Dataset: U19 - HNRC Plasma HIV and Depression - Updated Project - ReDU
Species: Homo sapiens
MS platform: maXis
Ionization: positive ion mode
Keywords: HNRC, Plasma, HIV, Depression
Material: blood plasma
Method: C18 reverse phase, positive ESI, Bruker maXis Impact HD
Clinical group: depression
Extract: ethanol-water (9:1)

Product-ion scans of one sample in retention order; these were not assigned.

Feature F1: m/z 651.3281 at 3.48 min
m/z 70.0664 : 26, 110.0718 : 115, 138.0667 : 36, 166.0619 : 109, 166.0974 : 29, 167.0938 : 181, 175.1194 : 128, 178.0618 : 33, 195.0880 : 220, 196.0910 : 29, 204.0786 : 46, 211.1192 : 132, 221.1023 : 56, 222.0870 : 139, 223.1575 : 68, 233.1291 : 56, 239.1145 : 1000, 240.1180 : 146, 251.1510 : 72, 261.1246 : 30, 288.2024 : 119, 290.1602 : 32, 304.1778 : 36, 332.1122 : 36, 334.1859 : 36, 348.1522 : 27, 350.1839 : 46, 352.1981 : 413, 353.2029 : 73, 417.2483 : 94, 418.2468 : 29, 423.2355 : 143, 424.2359 : 38, 463.1838 : 32, 600.8022 : 29, 651.3262 : 125

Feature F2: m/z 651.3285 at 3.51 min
m/z 70.0647 : 45, 110.0736 : 108, 122.0725 : 44, 136.0762 : 42, 158.0952 : 38, 166.0632 : 151, 167.0930 : 191, 169.0950 : 56, 175.1201 : 205, 178.1369 : 33, 195.0885 : 239, 204.0702 : 53, 211.1212 : 143, 221.1038 : 67, 222.0890 : 225, 223.1576 : 55, 233.1290 : 82, 239.1146 : 1000, 240.1164 : 147, 251.1531 : 45, 261.1288 : 47, 271.1743 : 44, 288.2025 : 170, 304.1786 : 51, 332.1106 : 40, 332.1609 : 37, 334.1894 : 77, 350.1850 : 134, 352.1993 : 458, 353.2021 : 96, 417.2529 : 87, 423.2377 : 137, 424.2333 : 40, 551.7693 : 51, 596.2881 : 34, 651.3283 : 219

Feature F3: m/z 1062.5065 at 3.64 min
m/z 157.1362 : 8, 175.1209 : 36, 185.1299 : 10, 226.1193 : 11, 289.1282 : 6, 357.1586 : 10, 401.2071 : 13, 456.2602 : 6, 497.2207 : 9, 514.2471 : 49, 515.2499 : 10, 516.2616 : 7, 531.2664 : 16, 532.2667 : 7, 645.2959 : 9, 662.3115 : 113, 663.3167 : 31, 664.3097 : 16, 665.3080 : 6, 1046.4852 : 7, 1062.5063 : 1000

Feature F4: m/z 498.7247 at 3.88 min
m/z 102.0541 : 23, 103.0556 : 45, 110.0724 : 236, 111.0761 : 36, 120.0811 : 1000, 121.0851 : 94, 131.0516 : 29, 136.0782 : 20, 156.0792 : 20, 166.0871 : 264, 167.0905 : 24, 187.1091 : 54, 207.0885 : 28, 221.1023 : 26, 225.0998 : 81, 237.1340 : 32, 264.1141 : 25, 265.1310 : 30, 282.1209 : 29, 308.1733 : 25, 313.1501 : 38, 334.1525 : 89, 351.1432 : 46, 352.1608 : 192, 353.1645 : 51, 404.1692 : 20, 434.1716 : 30, 439.1948 : 46, 450.2082 : 26, 452.1914 : 24, 478.2010 : 61, 496.2139 : 44

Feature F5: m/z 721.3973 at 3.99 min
m/z 84.0821 : 72, 129.1029 : 995, 130.1068 : 73, 169.1344 : 621, 197.1290 : 323, 213.0877 : 247, 243.1176 : 51, 254.1511 : 90, 260.1437 : 181, 269.1263 : 128, 294.1809 : 69, 325.2253 : 84, 326.1717 : 311, 327.1744 : 70, 353.2191 : 248, 388.1996 : 79, 397.2451 : 106, 408.2235 : 50, 416.1954 : 81, 425.2393 : 173, 439.2392 : 78, 456.2649 : 59, 465.2463 : 56, 493.7684 : 260, 494.2709 : 141, 494.7719 : 48, 522.2953 : 60, 544.2897 : 59, 545.2745 : 73, 562.2991 : 1000, 563.3010 : 299, 564.2996 : 62, 591.8295 : 91, 592.3281 : 58, 661.3662 : 87, 721.3967 : 311

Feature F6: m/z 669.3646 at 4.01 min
m/z 120.0816 : 714, 121.0862 : 83, 132.0771 : 200, 136.0762 : 960, 137.0796 : 89, 175.1201 : 312, 183.1513 : 121, 209.0561 : 44, 211.1460 : 91, 226.0823 : 123, 243.1101 : 364, 271.1774 : 105, 278.1154 : 110, 279.1476 : 47, 280.1283 : 47, 283.1447 : 1000, 284.1482 : 242, 288.2023 : 53, 297.1581 : 44, 311.1397 : 388, 312.1417 : 81, 324.2296 : 67, 342.1806 : 82, 406.1736 : 76, 425.1826 : 156, 442.2094 : 129, 443.2015 : 55, 481.3161 : 124, 482.3115 : 49, 498.3412 : 406, 499.3453 : 115, 514.2941 : 43, 553.2394 : 144, 599.3895 : 141, 607.2875 : 44, 652.3053 : 56

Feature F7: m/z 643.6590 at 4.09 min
m/z 86.0976 : 120, 110.0722 : 194, 128.1081 : 39, 157.1356 : 24, 158.0938 : 26, 167.0918 : 33, 173.0938 : 86, 173.1298 : 1000, 174.1331 : 81, 175.1210 : 99, 195.0882 : 62, 201.0886 : 101, 201.1245 : 360, 202.1276 : 33, 215.1407 : 29, 223.1569 : 45, 224.1159 : 54, 234.1006 : 32, 240.1001 : 23, 251.1510 : 35, 252.1111 : 120, 272.1624 : 74, 305.1632 : 42, 322.1895 : 122, 323.1919 : 24, 337.2018 : 66, 365.1956 : 54, 401.2047 : 33, 448.2337 : 36, 451.2328 : 58, 480.2236 : 34, 494.2394 : 27, 537.2792 : 43, 565.2737 : 37, 580.2758 : 104, 581.2801 : 23

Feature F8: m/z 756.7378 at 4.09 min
m/z 86.0996 : 39, 101.0710 : 124, 136.0764 : 33, 155.0846 : 33, 159.0931 : 39, 173.1308 : 1000, 174.1340 : 98, 183.1116 : 54, 197.1317 : 38, 201.1247 : 396, 202.1268 : 33, 212.1061 : 37, 215.1440 : 42, 226.1154 : 48, 229.1261 : 60, 240.1361 : 110, 242.1509 : 49, 258.1482 : 104, 313.1933 : 45, 327.1680 : 37, 329.1836 : 112, 348.1926 : 59, 386.2083 : 39, 412.2211 : 45, 430.2570 : 33, 434.2074 : 107, 440.2593 : 48, 443.2889 : 59, 511.2900 : 76, 543.7965 : 42, 622.0285 : 84, 624.3578 : 37, 651.3119 : 33, 720.8713 : 60, 731.3819 : 34, 754.8561 : 34

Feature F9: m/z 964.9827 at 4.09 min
m/z 173.1308 : 177, 201.0903 : 83, 201.1252 : 205, 251.1535 : 52, 272.1677 : 204, 273.1434 : 48, 322.1928 : 76, 332.1680 : 54, 399.1672 : 57, 401.2050 : 100, 458.2266 : 42, 486.2945 : 40, 622.0373 : 61, 651.3148 : 45, 679.3466 : 77, 679.8409 : 61, 708.3407 : 55, 763.3368 : 43, 764.3840 : 47, 765.3839 : 73, 811.3679 : 110, 811.8790 : 75, 812.8716 : 41, 822.3585 : 54, 822.8695 : 66, 886.3287 : 50, 928.4427 : 56, 928.9319 : 71, 929.4335 : 68, 956.9759 : 63, 962.4276 : 41, 964.9841 : 1000

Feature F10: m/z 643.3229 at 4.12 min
m/z 86.0966 : 68, 110.0725 : 157, 111.0765 : 32, 116.0731 : 39, 128.1069 : 45, 129.1030 : 33, 157.1378 : 30, 158.0929 : 44, 167.0944 : 74, 173.0931 : 128, 173.1299 : 1000, 174.1332 : 121, 175.1195 : 99, 195.0873 : 30, 201.0892 : 115, 201.1247 : 377, 202.1258 : 33, 213.0905 : 30, 215.1413 : 59, 252.1120 : 135, 272.1646 : 98, 305.1546 : 35, 308.1723 : 37, 322.1878 : 150, 337.2016 : 123, 365.1955 : 36, 372.1592 : 35, 416.2039 : 34, 451.2287 : 48, 466.2455 : 33, 476.2330 : 49, 537.2725 : 43, 565.2723 : 35, 580.2721 : 96, 581.2786 : 30, 602.0258 : 71

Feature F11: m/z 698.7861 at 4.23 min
m/z 86.0965 : 49, 120.0818 : 1000, 121.0845 : 49, 136.0780 : 100, 177.0868 : 763, 178.0941 : 49, 207.1128 : 140, 230.0773 : 42, 231.0621 : 40, 235.1095 : 119, 236.1090 : 41, 240.1365 : 210, 241.1349 : 43, 244.0912 : 115, 249.1597 : 56, 268.1263 : 89, 296.0860 : 41, 306.1485 : 100, 317.1209 : 39, 324.1495 : 62, 325.1650 : 39, 337.1508 : 99, 355.1260 : 44, 359.1274 : 62, 382.1760 : 93, 430.1576 : 59, 439.1936 : 55, 456.1419 : 39, 497.1946 : 170, 498.1941 : 46, 498.3411 : 61, 611.2378 : 69, 612.2376 : 65, 622.0193 : 46, 644.0082 : 57, 686.4141 : 76

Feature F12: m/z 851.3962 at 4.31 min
m/z 86.0974 : 179, 104.0538 : 159, 175.1189 : 108, 184.1086 : 66, 185.0907 : 73, 187.1444 : 623, 212.1029 : 254, 213.0881 : 139, 215.1391 : 621, 216.1421 : 94, 269.1233 : 75, 343.1428 : 104, 344.1823 : 1000, 345.1866 : 184, 385.1332 : 70, 429.2750 : 92, 438.2510 : 61, 453.1687 : 78, 454.1632 : 74, 457.2650 : 461, 458.2695 : 123, 471.1842 : 625, 472.1833 : 234, 524.2874 : 84, 576.7603 : 61, 585.2657 : 790, 585.7653 : 488, 586.2653 : 170, 586.7656 : 75, 635.2862 : 78, 638.3210 : 66, 682.2806 : 250, 683.2761 : 105, 785.3920 : 129, 813.3179 : 209, 814.3188 : 121

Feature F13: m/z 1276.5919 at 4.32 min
m/z 175.1199 : 140, 187.1453 : 179, 215.1404 : 503, 216.1443 : 85, 243.1318 : 58, 269.1270 : 81, 274.1895 : 52, 343.1478 : 56, 344.1820 : 1000, 345.1837 : 231, 346.1886 : 64, 429.2728 : 98, 437.2517 : 68, 441.2361 : 49, 457.2642 : 203, 471.1866 : 360, 472.1811 : 111, 524.2879 : 52, 725.3851 : 55, 785.3927 : 80, 813.3192 : 54, 926.3979 : 88, 927.4138 : 89, 928.4179 : 55, 957.4429 : 81, 1047.9589 : 254, 1048.4653 : 481, 1048.9641 : 330, 1049.4611 : 172, 1049.9454 : 67, 1105.0010 : 56, 1169.5154 : 634, 1170.5254 : 461, 1171.5287 : 126, 1270.5807 : 55, 1276.5905 : 373

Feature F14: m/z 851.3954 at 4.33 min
m/z 86.0981 : 149, 104.0531 : 245, 120.0797 : 113, 136.0784 : 83, 175.1191 : 247, 185.0914 : 126, 187.1441 : 564, 188.1494 : 135, 212.1034 : 289, 213.0891 : 131, 215.1390 : 893, 269.1224 : 75, 270.1138 : 79, 343.1472 : 117, 344.1822 : 1000, 345.1890 : 150, 356.1516 : 83, 385.1332 : 134, 429.2715 : 169, 454.1568 : 120, 457.2684 : 352, 458.2675 : 108, 471.1885 : 637, 472.1678 : 279, 524.2879 : 77, 585.2632 : 821, 585.7646 : 447, 586.2612 : 166, 586.7584 : 138, 638.3317 : 76, 682.2841 : 247, 683.2719 : 185, 785.3875 : 199, 786.3887 : 85, 813.3124 : 211, 814.3105 : 131

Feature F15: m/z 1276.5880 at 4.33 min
m/z 175.1221 : 59, 187.1445 : 211, 215.1389 : 347, 243.1368 : 65, 269.1295 : 77, 344.1830 : 1000, 345.1827 : 172, 356.1524 : 59, 429.2698 : 166, 437.2567 : 59, 441.2411 : 60, 457.2651 : 288, 458.2701 : 100, 471.1824 : 322, 472.1716 : 197, 584.2678 : 63, 785.3809 : 86, 812.4269 : 58, 926.4020 : 59, 927.4405 : 65, 928.4514 : 58, 957.4485 : 87, 1047.9602 : 299, 1048.4562 : 392, 1048.9551 : 399, 1049.4723 : 149, 1049.9673 : 112, 1050.4684 : 100, 1051.4760 : 57, 1169.5208 : 613, 1170.5227 : 474, 1171.5182 : 200, 1172.5186 : 74, 1173.5354 : 63, 1270.5596 : 83, 1276.5807 : 402

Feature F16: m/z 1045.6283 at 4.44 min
m/z 80.9513 : 10, 86.0981 : 10, 129.1007 : 11, 197.1277 : 42, 227.1767 : 21, 294.1818 : 15, 310.2151 : 51, 324.2315 : 34, 333.0643 : 27, 334.0635 : 17, 350.1446 : 12, 381.2126 : 37, 382.2185 : 19, 395.2981 : 12, 411.2592 : 14, 423.3013 : 51, 439.2532 : 65, 440.2615 : 22, 510.2508 : 22, 511.2607 : 15, 526.2874 : 17, 536.3837 : 21, 552.3307 : 16, 623.3406 : 40, 627.3581 : 12, 665.4258 : 44, 673.3561 : 11, 734.4388 : 11, 752.4601 : 22, 798.3423 : 12, 819.4596 : 126, 820.4755 : 51, 821.4728 : 16, 1027.6423 : 13, 1045.6263 : 1000

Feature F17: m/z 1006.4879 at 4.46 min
m/z 86.0973 : 122, 110.0723 : 118, 155.0829 : 104, 235.1204 : 68, 252.1352 : 46, 263.1402 : 512, 264.1440 : 88, 310.1429 : 66, 367.2346 : 262, 368.2399 : 52, 395.2295 : 268, 396.2375 : 72, 400.1996 : 83, 409.2056 : 76, 418.2094 : 81, 446.2056 : 47, 464.2123 : 138, 549.3032 : 59, 563.2841 : 152, 564.2848 : 44, 634.2939 : 56, 663.8207 : 51, 664.3139 : 52, 677.8137 : 87, 678.3173 : 86, 731.8452 : 224, 732.3435 : 195, 732.8416 : 84, 733.3397 : 59, 808.8792 : 605, 809.3805 : 528, 809.8813 : 262, 810.3791 : 84, 874.9203 : 63, 875.4317 : 71, 1006.4912 : 1000

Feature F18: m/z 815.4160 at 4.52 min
m/z 110.0719 : 303, 175.1197 : 114, 197.1047 : 35, 225.0995 : 159, 278.1258 : 41, 288.2041 : 42, 292.1035 : 42, 304.1042 : 85, 312.1309 : 69, 322.1152 : 200, 323.1178 : 35, 340.1263 : 369, 341.1279 : 52, 399.1625 : 60, 401.2885 : 62, 409.1475 : 148, 427.1578 : 310, 428.1608 : 68, 512.2477 : 38, 522.2307 : 125, 530.3306 : 40, 540.2418 : 91, 623.2794 : 35, 641.2890 : 62, 661.3708 : 71, 705.3829 : 51, 705.8846 : 35, 714.3873 : 125, 714.8887 : 95, 715.3882 : 55, 758.4039 : 36, 774.4548 : 35, 806.4104 : 116, 806.9099 : 118, 807.4112 : 72, 815.4166 : 1000

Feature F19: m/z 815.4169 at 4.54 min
m/z 110.0720 : 415, 175.1202 : 143, 225.0992 : 244, 278.1248 : 45, 288.2044 : 41, 294.1227 : 41, 304.1064 : 105, 312.1305 : 81, 322.1150 : 250, 323.1158 : 59, 340.1267 : 438, 341.1292 : 72, 399.1628 : 84, 401.2871 : 76, 409.1462 : 195, 410.1520 : 45, 427.1590 : 364, 428.1622 : 100, 522.2311 : 171, 523.2344 : 46, 530.3311 : 52, 540.2404 : 125, 623.2812 : 41, 641.2901 : 59, 661.3725 : 81, 705.3809 : 69, 705.8876 : 56, 714.3886 : 138, 714.8893 : 106, 715.3921 : 54, 757.9078 : 41, 758.4059 : 40, 806.4124 : 107, 806.9113 : 127, 807.4106 : 76, 815.4158 : 1000

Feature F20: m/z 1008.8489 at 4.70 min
m/z 86.0977 : 149, 101.0705 : 109, 119.0846 : 77, 129.1018 : 108, 147.1124 : 117, 189.0870 : 303, 197.1331 : 135, 214.1583 : 76, 215.1396 : 248, 217.0819 : 1000, 230.1161 : 160, 257.1250 : 108, 257.1649 : 85, 258.1423 : 98, 275.1714 : 185, 299.1716 : 128, 330.1686 : 337, 331.1736 : 81, 358.1765 : 133, 388.2527 : 184, 413.2020 : 249, 414.2097 : 110, 431.2137 : 393, 471.2529 : 100, 541.2619 : 95, 559.2690 : 153, 560.3051 : 232, 631.3430 : 147, 687.3335 : 135, 794.3925 : 120, 889.9513 : 75, 963.4729 : 119, 963.9854 : 199, 964.4975 : 84, 1003.5063 : 79, 1008.8419 : 299

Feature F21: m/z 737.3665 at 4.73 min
m/z 86.0978 : 843, 102.0551 : 169, 104.0537 : 457, 132.1046 : 239, 197.1270 : 147, 215.1408 : 344, 217.1373 : 115, 233.0968 : 199, 243.1358 : 231, 245.1861 : 1000, 261.0917 : 682, 262.0957 : 137, 322.1161 : 214, 340.1290 : 273, 374.1745 : 122, 419.6842 : 184, 427.1609 : 470, 428.6935 : 260, 429.1949 : 126, 471.2407 : 153, 485.2358 : 408, 485.7357 : 283, 522.2278 : 327, 540.2407 : 268, 541.2432 : 138, 550.7563 : 216, 551.7552 : 180, 615.2795 : 401, 615.7762 : 245, 616.2795 : 129, 623.2823 : 206, 641.2887 : 266, 644.0096 : 134, 706.3113 : 122, 707.3224 : 119, 724.3281 : 171

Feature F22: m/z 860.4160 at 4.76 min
m/z 110.0717 : 491, 158.0922 : 61, 175.1199 : 100, 225.0991 : 248, 272.1387 : 66, 278.1248 : 76, 289.1626 : 187, 292.1048 : 59, 304.1060 : 141, 312.1320 : 86, 322.1145 : 319, 323.1191 : 71, 340.1259 : 528, 341.1305 : 125, 399.1620 : 84, 409.1460 : 154, 427.1600 : 349, 428.1592 : 67, 522.2336 : 237, 540.2399 : 105, 541.2453 : 71, 787.0577 : 53, 792.7264 : 116, 793.0598 : 105, 793.3908 : 110, 793.7260 : 67, 795.3696 : 79, 805.3927 : 61, 805.8837 : 61, 822.0671 : 73, 854.0710 : 79, 854.4139 : 140, 854.7363 : 130, 855.0798 : 72, 855.4007 : 81, 860.4153 : 1000

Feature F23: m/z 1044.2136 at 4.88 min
m/z 120.0805 : 98, 171.1134 : 79, 201.1073 : 54, 243.1360 : 69, 261.1626 : 52, 284.1988 : 80, 298.1211 : 63, 314.1712 : 95, 367.2336 : 62, 385.2451 : 73, 390.2014 : 69, 411.2059 : 81, 423.2258 : 91, 472.2796 : 83, 499.2702 : 82, 499.7700 : 64, 569.3304 : 1000, 570.3332 : 312, 571.3335 : 67, 678.8551 : 146, 679.3555 : 91, 705.3678 : 60, 714.3699 : 206, 714.8755 : 167, 715.3768 : 85, 779.8981 : 82, 853.4217 : 59, 853.9400 : 57, 910.4725 : 64, 974.9902 : 60, 997.5367 : 593, 998.5409 : 333, 999.5473 : 165, 1000.5450 : 58, 1010.0074 : 82, 1010.5054 : 102

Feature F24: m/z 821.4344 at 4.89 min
m/z 70.0681 : 105, 86.0989 : 139, 120.0824 : 81, 167.0824 : 111, 175.1193 : 153, 184.1088 : 174, 187.1444 : 331, 212.1037 : 880, 213.1044 : 129, 215.1383 : 223, 228.1363 : 104, 280.1667 : 89, 297.1906 : 87, 308.1602 : 89, 325.1875 : 520, 326.1909 : 161, 338.1808 : 79, 396.2264 : 232, 426.2368 : 112, 497.2821 : 104, 525.2680 : 138, 538.3000 : 116, 539.3207 : 161, 685.3656 : 213, 686.3669 : 95, 706.3558 : 74, 714.3673 : 1000, 714.8707 : 671, 715.3729 : 318, 715.8702 : 185, 716.3792 : 78, 756.3993 : 272, 757.4088 : 83, 764.8875 : 91, 765.3892 : 95, 821.4299 : 107

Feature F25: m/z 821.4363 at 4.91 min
m/z 86.0956 : 103, 142.1236 : 84, 167.0853 : 70, 175.1204 : 79, 184.1076 : 125, 185.1271 : 68, 187.1450 : 262, 188.1459 : 63, 200.1416 : 62, 212.1035 : 1000, 213.1064 : 111, 215.1372 : 180, 228.1361 : 98, 229.1292 : 68, 280.1677 : 90, 321.1610 : 64, 325.1888 : 443, 338.1804 : 85, 396.2270 : 179, 451.2653 : 75, 508.2374 : 59, 525.2740 : 131, 538.3027 : 143, 539.3121 : 82, 673.3480 : 67, 685.3644 : 114, 686.3669 : 58, 705.8592 : 96, 714.3646 : 680, 714.8694 : 528, 715.3771 : 259, 715.8750 : 63, 756.4069 : 174, 757.4141 : 74, 764.9064 : 87, 765.3873 : 67

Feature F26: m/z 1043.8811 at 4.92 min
m/z 120.0810 : 121, 143.1198 : 48, 171.1132 : 80, 233.1645 : 62, 284.1985 : 74, 298.1280 : 68, 314.1706 : 51, 316.1352 : 61, 367.2365 : 69, 390.2039 : 61, 411.2080 : 50, 423.2207 : 59, 461.2375 : 61, 472.2805 : 74, 480.3160 : 48, 499.2684 : 124, 500.2790 : 51, 569.3315 : 1000, 570.3327 : 238, 678.8558 : 154, 679.3549 : 115, 679.8599 : 53, 714.3766 : 183, 714.8807 : 147, 715.3788 : 64, 779.8949 : 75, 853.4225 : 65, 853.9295 : 66, 854.4255 : 67, 974.5042 : 48, 974.9976 : 79, 997.5349 : 656, 998.5395 : 264, 999.5460 : 72, 1010.0215 : 59, 1010.5068 : 96

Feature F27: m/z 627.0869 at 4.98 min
m/z 86.0969 : 29, 120.0828 : 31, 300.1535 : 26, 322.1647 : 21, 417.9698 : 25, 457.9979 : 28, 478.9951 : 24, 479.9886 : 31, 541.0049 : 33, 542.0106 : 126, 560.0172 : 48, 622.0266 : 30, 623.0276 : 103, 624.0342 : 1000, 625.0306 : 120

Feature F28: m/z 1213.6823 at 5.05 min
m/z 86.0982 : 13, 169.1337 : 49, 170.1374 : 10, 197.1294 : 17, 294.1855 : 9, 310.2151 : 32, 367.2390 : 11, 381.2145 : 52, 382.2162 : 7, 395.2315 : 44, 396.2329 : 12, 439.2545 : 57, 440.2668 : 14, 492.2858 : 21, 493.2857 : 12, 508.2780 : 17, 510.2542 : 27, 511.2587 : 13, 526.2881 : 22, 527.2938 : 8, 563.3593 : 20, 564.3594 : 12, 591.3527 : 57, 592.3565 : 18, 623.3411 : 48, 624.3482 : 14, 655.3436 : 13, 673.3621 : 7, 704.4338 : 27, 705.4296 : 12, 801.4639 : 9, 819.4651 : 64, 820.4663 : 25, 821.4684 : 9, 833.4652 : 15, 1213.6799 : 1000

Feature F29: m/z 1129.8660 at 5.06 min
m/z 120.0809 : 142, 155.0819 : 224, 172.1103 : 70, 221.1301 : 465, 222.1311 : 64, 249.1247 : 176, 262.1521 : 130, 274.1564 : 222, 302.1501 : 512, 303.1547 : 107, 403.1977 : 93, 421.2272 : 218, 449.2209 : 240, 492.2422 : 116, 508.2563 : 68, 518.2430 : 79, 522.2723 : 70, 532.2583 : 82, 536.2510 : 312, 537.2546 : 91, 550.2636 : 176, 679.3280 : 78, 697.3298 : 116, 698.3423 : 71, 708.3159 : 131, 741.3517 : 81, 766.3522 : 90, 784.3664 : 138, 954.4516 : 83, 1008.9709 : 1000, 1009.4716 : 858, 1009.9734 : 392, 1010.4719 : 178, 1047.1558 : 115, 1047.4969 : 96, 1047.8293 : 105

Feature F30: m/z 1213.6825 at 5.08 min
m/z 169.1344 : 64, 170.1395 : 11, 197.1293 : 41, 310.2139 : 40, 311.2149 : 9, 312.1593 : 8, 330.1679 : 8, 367.2332 : 27, 381.2151 : 83, 382.2135 : 12, 395.2328 : 67, 396.2428 : 8, 423.3123 : 7, 439.2528 : 74, 440.2600 : 19, 457.2654 : 7, 492.2495 : 19, 492.2860 : 18, 508.2715 : 15, 510.2570 : 54, 511.2709 : 15, 526.2968 : 25, 563.3548 : 26, 591.3489 : 69, 592.3571 : 25, 623.3439 : 40, 624.3524 : 19, 655.3597 : 8, 673.3591 : 8, 704.4479 : 29, 705.4445 : 13, 801.4615 : 14, 819.4625 : 60, 820.4719 : 46, 1195.6732 : 7, 1213.6838 : 1000

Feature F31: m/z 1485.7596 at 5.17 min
m/z 325.1919 : 239, 396.2208 : 136, 398.2440 : 81, 426.2401 : 89, 497.2740 : 95, 525.2698 : 140, 539.3165 : 153, 610.3550 : 135, 672.3317 : 124, 739.4026 : 195, 740.4095 : 104, 741.3887 : 80, 844.4269 : 159, 877.4237 : 86, 886.4703 : 389, 887.4848 : 232, 890.4585 : 79, 891.4343 : 90, 957.5029 : 520, 958.5120 : 233, 959.5159 : 81, 1104.5789 : 449, 1105.5792 : 236, 1106.5571 : 84, 1173.6036 : 122, 1174.5911 : 109, 1191.6027 : 109, 1192.6078 : 109, 1271.6403 : 243, 1272.6342 : 159, 1286.6697 : 179, 1287.6715 : 196, 1304.7006 : 165, 1305.6812 : 135, 1306.7018 : 81, 1485.7649 : 1000

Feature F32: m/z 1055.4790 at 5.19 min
m/z 102.0554 : 191, 120.0827 : 368, 155.0814 : 151, 203.1031 : 356, 213.0864 : 174, 217.0832 : 1000, 221.1291 : 493, 231.0977 : 773, 232.1033 : 160, 234.1105 : 142, 235.0950 : 332, 249.1238 : 334, 298.1403 : 130, 300.1191 : 413, 302.1507 : 293, 318.1332 : 559, 336.1407 : 527, 421.2280 : 190, 429.1655 : 395, 445.2112 : 126, 447.1729 : 218, 449.2195 : 215, 532.2571 : 158, 536.2543 : 375, 550.2649 : 207, 552.2183 : 498, 615.2753 : 170, 651.2823 : 157, 675.3179 : 144, 679.3140 : 162, 697.3407 : 230, 698.3326 : 169, 779.3829 : 144, 784.3708 : 333, 861.4154 : 154, 1012.4630 : 167

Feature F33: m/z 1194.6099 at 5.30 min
m/z 101.0727 : 209, 221.1294 : 83, 226.1538 : 69, 242.1495 : 78, 244.1658 : 559, 245.1689 : 67, 249.1258 : 126, 296.1941 : 67, 343.1595 : 67, 377.1817 : 1000, 378.1873 : 188, 391.2343 : 525, 392.2412 : 121, 410.2422 : 128, 419.1952 : 146, 462.2717 : 69, 490.2670 : 609, 491.2710 : 116, 500.2501 : 122, 518.2543 : 81, 519.2650 : 115, 638.3529 : 84, 653.3726 : 72, 710.3911 : 146, 737.4190 : 79, 807.3971 : 110, 857.4533 : 67, 875.4254 : 109, 875.9274 : 89, 989.5046 : 135, 990.5040 : 77, 1007.5172 : 215, 1008.5167 : 95, 1015.5327 : 67, 1016.5226 : 74, 1163.5653 : 89

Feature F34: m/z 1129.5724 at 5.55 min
m/z 70.0674 : 44, 101.0720 : 42, 120.0820 : 42, 141.1022 : 87, 169.0984 : 266, 173.0924 : 37, 191.1046 : 79, 254.1516 : 30, 269.1239 : 53, 270.1480 : 132, 288.1568 : 1000, 289.1593 : 188, 290.1621 : 34, 341.1503 : 34, 359.1579 : 58, 365.1777 : 48, 398.2035 : 47, 399.1900 : 47, 400.2169 : 77, 416.2175 : 59, 454.2301 : 33, 455.2271 : 29, 456.2306 : 36, 472.2446 : 65, 556.2821 : 41, 571.3043 : 80, 574.2779 : 72, 575.2867 : 37, 687.3770 : 83, 798.3959 : 32, 815.3935 : 37, 816.4123 : 78, 817.4335 : 40, 945.5110 : 81, 946.4961 : 39, 1033.5247 : 30

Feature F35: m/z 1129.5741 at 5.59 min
m/z 141.1021 : 78, 169.0988 : 299, 270.1466 : 144, 288.1558 : 1000, 289.1551 : 112, 359.1628 : 94, 398.2061 : 93, 399.2101 : 56, 416.2170 : 86, 472.2393 : 84, 571.3101 : 139, 574.2738 : 108, 687.3672 : 66, 739.3819 : 51, 785.8870 : 64, 816.4200 : 65, 817.4133 : 51, 832.4258 : 56, 871.4482 : 90, 946.5184 : 64

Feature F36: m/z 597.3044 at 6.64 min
m/z 83.0830 : 34, 95.0845 : 45, 98.9850 : 49, 107.0844 : 46, 109.1035 : 27, 135.1201 : 26, 137.1355 : 42, 149.1345 : 55, 155.0107 : 213, 173.0232 : 23, 245.2253 : 37, 261.0393 : 41, 263.2393 : 56, 264.2453 : 39, 337.2739 : 1000, 338.2772 : 199, 339.2783 : 35, 558.0082 : 36

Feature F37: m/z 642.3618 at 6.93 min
m/z 122.0587 : 91, 140.0698 : 80, 152.0719 : 81, 188.0921 : 284, 220.0385 : 54, 339.2897 : 1000, 340.2927 : 264, 489.1474 : 48, 540.3117 : 108, 541.3177 : 86, 558.3260 : 386, 559.3257 : 121, 588.3221 : 92, 606.3321 : 50

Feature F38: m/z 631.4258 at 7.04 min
m/z 317.1803 : 381, 318.1814 : 61, 335.1902 : 1000, 336.1935 : 185, 337.1950 : 39, 353.2008 : 733, 354.2048 : 183, 371.2097 : 41, 595.4044 : 32

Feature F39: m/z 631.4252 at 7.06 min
m/z 269.1036 : 21, 317.1789 : 360, 318.1827 : 47, 335.1912 : 1000, 336.1929 : 137, 337.1972 : 54, 339.1858 : 28, 353.2013 : 644, 354.2045 : 196, 355.2033 : 34, 357.1914 : 21, 371.2086 : 31, 595.3990 : 39, 596.4096 : 24

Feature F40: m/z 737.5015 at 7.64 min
m/z 644.0085 : 43, 737.5015 : 1000
